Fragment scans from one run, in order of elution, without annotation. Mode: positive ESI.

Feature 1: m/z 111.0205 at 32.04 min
1. 87.005/738
2. 88.005/5171
3. 97.010/10000
4. 106.015/2228
5. 111.021/584

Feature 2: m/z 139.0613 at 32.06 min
1. 57.936/2678
2. 69.046/3755
3. 111.067/426
4. 115.964/2678
5. 116.972/10000
6. 139.061/4587

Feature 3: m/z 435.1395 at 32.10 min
1. 64.917/521
2. 68.930/588
3. 91.055/1868
4. 115.001/648
5. 117.031/593
6. 141.941/667
7. 189.035/605
8. 367.067/999
9. 369.081/1796
10. 389.108/2144
11. 407.118/6812
12. 410.354/643
13. 412.123/10000
14. 430.134/6172

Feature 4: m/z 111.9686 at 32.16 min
1. 70.943/2764
2. 88.005/522
3. 88.953/3457
4. 89.002/3975
5. 97.010/611
6. 98.008/10000
7. 106.963/2228
8. 107.013/2312
9. 111.968/610

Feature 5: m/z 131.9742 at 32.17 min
1. 62.930/3013
2. 72.938/558
3. 86.097/2622
4. 88.005/2556
5. 89.002/1483
6. 90.904/10000
7. 97.010/7222
8. 98.008/2983
9. 100.025/574
10. 106.015/2168
11. 107.013/1631
12. 108.914/1957
13. 115.964/1217
14. 118.035/576
15. 121.966/4194
16. 122.019/495
17. 126.925/2725
18. 131.974/611

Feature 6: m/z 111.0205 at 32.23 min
1. 87.005/820
2. 88.005/5830
3. 97.010/10000
4. 106.015/2195
5. 111.021/690

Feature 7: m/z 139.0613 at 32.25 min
1. 57.936/2502
2. 69.046/3479
3. 98.962/406
4. 115.964/2708
5. 116.972/10000
6. 139.061/3921

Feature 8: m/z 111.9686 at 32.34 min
1. 70.943/2954
2. 88.005/570
3. 88.953/3406
4. 89.002/3464
5. 97.010/1152
6. 98.008/10000
7. 106.963/2627
8. 107.013/2249
9. 111.969/505

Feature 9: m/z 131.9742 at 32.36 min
1. 62.930/4395
2. 72.938/526
3. 79.000/504
4. 86.097/2786
5. 88.005/3984
6. 89.002/1517
7. 90.904/10000
8. 90.948/502
9. 97.010/7617
10. 98.008/4055
11. 100.025/1029
12. 106.015/1680
13. 107.013/589
14. 108.914/1907
15. 108.958/430
16. 113.964/440
17. 115.964/1211
18. 117.960/582
19. 118.035/658
20. 121.966/3633
21. 122.019/712
22. 126.924/2979

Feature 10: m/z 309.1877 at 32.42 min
1. 95.086/766
2. 95.111/654
3. 97.011/1593
4. 111.027/1243
5. 121.905/622
6. 141.985/686
7. 144.104/676
8. 167.089/10000
9. 309.188/1290

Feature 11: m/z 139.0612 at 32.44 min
1. 57.936/2627
2. 69.045/3306
3. 111.067/598
4. 115.964/2871
5. 116.972/10000
6. 139.061/4014

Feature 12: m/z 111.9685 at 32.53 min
1. 70.943/2327
2. 88.953/3103
3. 89.002/4275
4. 97.010/1174
5. 98.008/10000
6. 106.963/2443
7. 107.013/1780
8. 111.969/439

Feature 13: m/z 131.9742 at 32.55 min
1. 62.930/3489
2. 72.938/468
3. 86.097/2554
4. 88.005/2052
5. 89.002/1000
6. 90.904/10000
7. 97.010/6519
8. 98.008/3633
9. 100.025/461
10. 106.015/1567
11. 107.013/787
12. 108.914/2162
13. 115.964/932
14. 116.972/528
15. 117.960/519
16. 118.035/541
17. 121.966/3740
18. 126.925/2798

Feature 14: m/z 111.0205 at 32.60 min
1. 87.005/695
2. 88.005/5342
3. 97.010/10000
4. 106.015/1968
5. 111.021/462

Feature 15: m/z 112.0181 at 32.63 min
1. 70.943/2423
2. 88.953/3088
3. 89.002/4507
4. 97.010/775
5. 98.008/10000
6. 106.963/2357
7. 107.013/1974

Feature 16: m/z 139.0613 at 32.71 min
1. 57.936/2405
2. 69.045/2839
3. 111.067/406
4. 115.964/2542
5. 116.972/10000
6. 139.061/3594

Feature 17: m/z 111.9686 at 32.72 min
1. 70.943/2415
2. 88.953/2263
3. 89.002/4502
4. 97.010/1034
5. 98.008/10000
6. 106.963/2124
7. 107.013/2039
8. 111.969/466

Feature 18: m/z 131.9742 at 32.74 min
1. 62.930/3730
2. 72.938/404
3. 86.097/2338
4. 88.005/2971
5. 89.002/1365
6. 90.904/10000
7. 90.948/515
8. 97.010/8906
9. 98.008/4915
10. 99.004/808
11. 100.025/1335
12. 106.015/2457
13. 107.013/1039
14. 108.914/2273
15. 113.964/497
16. 115.964/1135
17. 117.960/425
18. 118.035/880
19. 121.966/4509
20. 122.019/1096
21. 126.924/3193
22. 131.974/618

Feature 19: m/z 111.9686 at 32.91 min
1. 70.943/2805
2. 88.953/3003
3. 89.002/4558
4. 97.010/1026
5. 98.008/10000
6. 106.963/2080
7. 107.013/2578
8. 111.969/573

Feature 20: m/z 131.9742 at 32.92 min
1. 62.930/3215
2. 72.938/428
3. 86.097/2737
4. 88.005/2788
5. 89.002/883
6. 90.904/10000
7. 90.948/496
8. 97.010/9033
9. 98.008/4075
10. 100.025/833
11. 106.015/1509
12. 107.013/1219
13. 108.914/1750
14. 113.964/415
15. 115.964/1138
16. 117.960/543
17. 118.035/713
18. 121.966/3506
19. 126.924/2905

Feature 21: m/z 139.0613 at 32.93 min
1. 57.936/2773
2. 69.045/3367
3. 115.964/2434
4. 116.972/10000
5. 139.061/3896

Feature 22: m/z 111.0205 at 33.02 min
1. 87.005/589
2. 88.005/4995
3. 97.010/10000
4. 106.015/1836
5. 111.021/427

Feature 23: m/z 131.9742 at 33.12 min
1. 55.935/446
2. 62.930/5552
3. 86.097/3708
4. 88.005/2932
5. 89.002/1238
6. 90.904/10000
7. 90.948/711
8. 97.010/7524
9. 98.008/3640
10. 100.014/463
11. 100.025/1060
12. 106.015/1123
13. 107.013/938
14. 108.914/2173
15. 113.964/592
16. 115.964/1506
17. 116.972/539
18. 117.960/691
19. 118.035/765
20. 121.966/5327
21. 126.924/1989
22. 131.975/594

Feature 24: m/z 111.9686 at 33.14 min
1. 70.943/2786
2. 88.953/3958
3. 89.003/5000
4. 97.010/897
5. 98.008/10000
6. 106.963/2517
7. 107.013/1895
8. 111.969/570

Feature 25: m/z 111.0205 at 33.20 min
1. 87.005/637
2. 88.005/4727
3. 97.010/10000
4. 106.015/1870
5. 111.021/491

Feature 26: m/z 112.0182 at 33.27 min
1. 70.943/2681
2. 88.005/427
3. 88.953/3235
4. 89.002/4739
5. 97.010/737
6. 98.008/10000
7. 106.963/2108
8. 107.013/1820

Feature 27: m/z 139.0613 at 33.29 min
1. 57.936/2505
2. 69.046/3120
3. 98.962/472
4. 111.067/443
5. 115.964/2854
6. 116.972/10000
7. 139.061/4131

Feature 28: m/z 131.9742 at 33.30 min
1. 62.930/3391
2. 86.097/2534
3. 88.005/2260
4. 89.002/698
5. 90.904/10000
6. 97.010/4094
7. 98.008/2338
8. 100.025/620
9. 106.015/930
10. 108.914/2161
11. 108.958/457
12. 115.964/591
13. 117.960/434
14. 121.966/3755
15. 126.925/2646
16. 131.974/529

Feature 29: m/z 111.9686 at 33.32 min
1. 70.943/2588
2. 88.953/3313
3. 89.002/3970
4. 97.010/1014
5. 98.008/10000
6. 106.963/2379
7. 107.013/2030
8. 111.969/482

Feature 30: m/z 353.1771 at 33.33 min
1. 264.288/565
2. 297.076/563
3. 333.150/2974
4. 335.166/10000
5. 353.177/4951

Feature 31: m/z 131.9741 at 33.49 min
1. 62.930/5547
2. 72.938/549
3. 79.000/446
4. 86.097/4756
5. 88.005/3965
6. 89.002/1621
7. 90.904/10000
8. 90.948/971
9. 97.010/8765
10. 98.008/4153
11. 100.025/1072
12. 103.956/430
13. 106.015/1069
14. 108.914/2212
15. 113.964/657
16. 115.964/1519
17. 116.972/421
18. 117.960/591
19. 118.035/690
20. 121.966/8076
21. 126.924/2566
22. 131.974/842

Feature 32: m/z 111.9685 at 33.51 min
1. 70.943/2400
2. 88.953/2864
3. 89.002/5239
4. 97.010/909
5. 98.008/10000
6. 106.963/1769
7. 107.013/2069
8. 111.969/565

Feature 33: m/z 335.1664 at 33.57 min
1. 60.891/448
2. 87.044/452
3. 90.114/457
4. 163.883/470
5. 238.068/604
6. 255.067/1942
7. 331.137/1117
8. 333.151/2512
9. 335.167/10000

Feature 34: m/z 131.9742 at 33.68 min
1. 62.930/3838
2. 72.938/536
3. 86.097/3081
4. 88.005/3013
5. 89.003/1862
6. 90.904/10000
7. 90.948/445
8. 97.010/9370
9. 98.008/4075
10. 100.025/1039
11. 106.015/1938
12. 107.013/1207
13. 108.914/1628
14. 115.964/1373
15. 117.960/553
16. 118.035/725
17. 121.966/4590
18. 122.019/623
19. 126.924/2708
20. 131.974/470

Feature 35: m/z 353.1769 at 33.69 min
1. 255.067/522
2. 331.135/911
3. 333.150/2637
4. 335.166/10000
5. 351.163/423
6. 353.176/7207

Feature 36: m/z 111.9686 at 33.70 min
1. 70.943/2488
2. 88.005/449
3. 88.953/3350
4. 89.002/4402
5. 97.010/760
6. 98.008/10000
7. 106.963/2262
8. 107.013/1958
9. 111.969/450

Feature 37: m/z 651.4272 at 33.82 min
1. 331.135/510
2. 333.151/1095
3. 335.166/8232
4. 353.177/10000

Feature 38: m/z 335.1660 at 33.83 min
1. 56.966/3081
2. 92.013/4595
3. 192.218/1854
4. 243.090/4338
5. 261.101/7061
6. 319.193/10000

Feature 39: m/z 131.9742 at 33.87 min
1. 62.930/5371
2. 86.097/4973
3. 88.005/4502
4. 89.002/1918
5. 90.904/6519
6. 90.948/937
7. 97.010/10000
8. 98.008/5420
9. 100.014/723
10. 100.025/989
11. 106.015/3494
12. 107.013/1272
13. 108.914/953
14. 113.964/789
15. 115.965/1709
16. 116.972/529
17. 117.960/922
18. 118.035/790
19. 121.966/6382
20. 122.019/542
21. 126.924/1406
22. 131.974/586

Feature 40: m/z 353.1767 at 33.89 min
1. 233.081/2712
2. 285.129/510
3. 331.135/832
4. 333.150/2379
5. 335.166/10000
6. 351.161/610
7. 353.176/8330

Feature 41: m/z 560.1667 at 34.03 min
1. 89.060/1440
2. 116.855/590
3. 161.064/920
4. 163.028/1272
5. 207.054/1059
6. 241.107/666
7. 277.095/1044
8. 294.069/740
9. 313.231/606
10. 491.032/1385
11. 525.289/879
12. 552.184/814
13. 560.167/10000

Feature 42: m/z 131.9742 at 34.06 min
1. 62.930/3789
2. 79.000/639
3. 86.097/2654
4. 88.005/3733
5. 89.003/1445
6. 90.904/7246
7. 90.948/573
8. 97.010/10000
9. 98.008/4631
10. 100.025/681
11. 106.015/2496
12. 107.013/1189
13. 108.914/1185
14. 115.964/1519
15. 117.960/455
16. 118.035/416
17. 121.966/4312
18. 126.924/2534
19. 131.974/500

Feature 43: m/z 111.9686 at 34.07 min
1. 70.943/2151
2. 88.953/2747
3. 89.002/4373
4. 97.010/1075
5. 98.008/10000
6. 106.963/1931
7. 107.013/1996

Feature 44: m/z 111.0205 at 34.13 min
1. 69.071/566
2. 87.005/693
3. 88.005/4470
4. 97.010/10000
5. 106.015/1934
6. 111.021/529

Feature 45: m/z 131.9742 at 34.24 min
1. 62.930/3647
2. 86.097/2788
3. 88.005/3447
4. 89.002/1346
5. 90.904/9053
6. 97.010/10000
7. 98.008/4436
8. 100.025/1136
9. 106.015/2498
10. 107.013/675
11. 108.914/1746
12. 115.964/1415
13. 116.972/404
14. 117.960/719
15. 118.035/826
16. 121.966/4812
17. 122.019/498
18. 126.924/2090

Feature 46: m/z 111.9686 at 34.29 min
1. 70.943/2217
2. 88.005/423
3. 88.953/2776
4. 89.002/3850
5. 97.010/789
6. 98.008/10000
7. 106.963/2213
8. 107.013/1337
9. 111.969/541

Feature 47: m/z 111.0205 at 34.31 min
1. 69.071/598
2. 87.005/503
3. 88.005/3560
4. 97.010/10000
5. 106.015/2361
6. 111.021/506

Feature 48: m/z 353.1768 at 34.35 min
1. 83.106/610
2. 92.012/963
3. 150.062/599
4. 210.906/782
5. 285.131/855
6. 331.137/1738
7. 333.151/1489
8. 335.166/10000
9. 340.044/705
10. 351.160/886
11. 353.177/8438

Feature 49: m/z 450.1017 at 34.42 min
1. 92.011/583
2. 92.018/360
3. 103.903/467
4. 139.051/727
5. 163.028/673
6. 207.053/1056
7. 233.068/600
8. 251.081/787
9. 422.136/1113
10. 427.141/1359
11. 428.088/679
12. 445.150/1179
13. 450.101/10000

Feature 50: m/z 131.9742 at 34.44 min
1. 62.930/6396
2. 65.984/433
3. 72.938/917
4. 79.000/657
5. 86.097/5059
6. 88.005/4629
7. 89.003/1561
8. 90.904/9990
9. 97.010/10000
10. 98.008/3904
11. 100.025/1276
12. 106.015/1763
13. 108.914/1564
14. 115.964/1730
15. 118.035/910
16. 121.966/7090
17. 122.020/945
18. 126.924/2170
19. 131.974/433

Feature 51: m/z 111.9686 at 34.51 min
1. 70.943/2385
2. 88.953/2773
3. 89.002/4639
4. 97.010/986
5. 98.008/10000
6. 106.963/1996
7. 107.013/2242
8. 111.968/458

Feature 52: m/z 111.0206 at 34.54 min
1. 78.995/465
2. 87.005/474
3. 88.005/4805
4. 97.010/10000
5. 106.015/1895
6. 111.021/687

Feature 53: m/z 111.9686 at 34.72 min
1. 70.943/1963
2. 88.953/2964
3. 89.002/4536
4. 97.010/748
5. 98.008/10000
6. 106.963/1816
7. 107.013/2018

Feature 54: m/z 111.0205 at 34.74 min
1. 78.995/508
2. 87.005/506
3. 88.005/4810
4. 97.010/10000
5. 106.015/2030
6. 111.021/714

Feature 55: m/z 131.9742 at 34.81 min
1. 62.930/4915
2. 86.097/4265
3. 88.005/4209
4. 89.002/2145
5. 90.904/4500
6. 90.948/487
7. 97.010/10000
8. 98.008/4268
9. 100.025/1038
10. 106.015/2588
11. 107.013/1116
12. 108.914/789
13. 115.964/1960
14. 116.972/602
15. 117.960/898
16. 118.035/828
17. 121.966/5605
18. 126.925/1052

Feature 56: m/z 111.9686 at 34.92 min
1. 70.943/2354
2. 79.997/459
3. 88.953/2510
4. 89.002/4302
5. 97.010/1321
6. 98.008/10000
7. 106.963/2308
8. 107.013/3093
9. 111.969/514

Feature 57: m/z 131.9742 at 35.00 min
1. 62.930/4268
2. 78.999/545
3. 86.097/3643
4. 88.005/3909
5. 89.003/1351
6. 90.904/4468
7. 97.010/10000
8. 98.008/5288
9. 100.025/800
10. 106.015/2311
11. 107.013/1696
12. 108.914/851
13. 115.964/1892
14. 116.972/571
15. 117.960/492
16. 118.035/549
17. 121.966/5054
18. 126.925/799

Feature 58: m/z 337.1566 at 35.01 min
1. 85.973/491
2. 90.948/1025
3. 92.011/657
4. 110.027/440
5. 116.963/519
6. 142.979/563
7. 148.990/608
8. 167.823/459
9. 179.051/626
10. 205.068/922
11. 251.074/872
12. 253.088/608
13. 269.083/1140
14. 271.099/3833
15. 273.114/880
16. 288.012/451
17. 291.125/10000
18. 291.157/603
19. 309.136/3804
20. 309.672/449
21. 314.140/2668

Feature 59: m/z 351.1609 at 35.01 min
1. 89.060/854
2. 92.950/558
3. 104.002/553
4. 170.800/633
5. 217.016/603
6. 245.920/687
7. 255.068/978
8. 349.145/1415
9. 351.161/10000

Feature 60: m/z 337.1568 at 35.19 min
1. 90.948/663
2. 205.068/446
3. 251.072/496
4. 253.087/538
5. 269.084/651
6. 271.098/2998
7. 273.115/1954
8. 291.125/10000
9. 296.132/563
10. 309.135/3542
11. 314.141/2976

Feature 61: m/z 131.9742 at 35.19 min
1. 62.930/8228
2. 79.000/688
3. 86.097/6162
4. 88.005/5225
5. 89.002/2023
6. 90.904/10000
7. 90.948/695
8. 92.010/510
9. 97.010/9941
10. 98.008/5488
11. 99.004/757
12. 100.025/3152
13. 106.015/2529
14. 107.013/1038
15. 108.914/2177
16. 113.964/546
17. 115.964/2178
18. 117.960/1111
19. 118.035/1658
20. 121.966/8467
21. 122.019/1808
22. 126.924/2798

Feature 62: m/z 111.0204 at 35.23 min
1. 78.995/473
2. 87.005/495
3. 88.005/4233
4. 97.010/10000
5. 106.015/1815
6. 111.021/648

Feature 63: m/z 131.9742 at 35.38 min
1. 62.930/4441
2. 79.000/491
3. 86.097/4573
4. 88.005/4666
5. 89.003/2225
6. 90.904/4143
7. 92.012/660
8. 97.010/10000
9. 98.008/5317
10. 100.014/569
11. 100.025/991
12. 106.015/1443
13. 107.013/889
14. 108.915/491
15. 115.964/1693
16. 117.960/685
17. 118.035/584
18. 121.966/4514
19. 126.925/1158
20. 131.975/421

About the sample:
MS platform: Q Exactive
Study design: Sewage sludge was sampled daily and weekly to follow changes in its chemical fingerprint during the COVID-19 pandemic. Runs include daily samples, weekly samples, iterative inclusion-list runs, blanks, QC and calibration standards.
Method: iterative inclusion list acquisition
Material: sewage sludge
Project: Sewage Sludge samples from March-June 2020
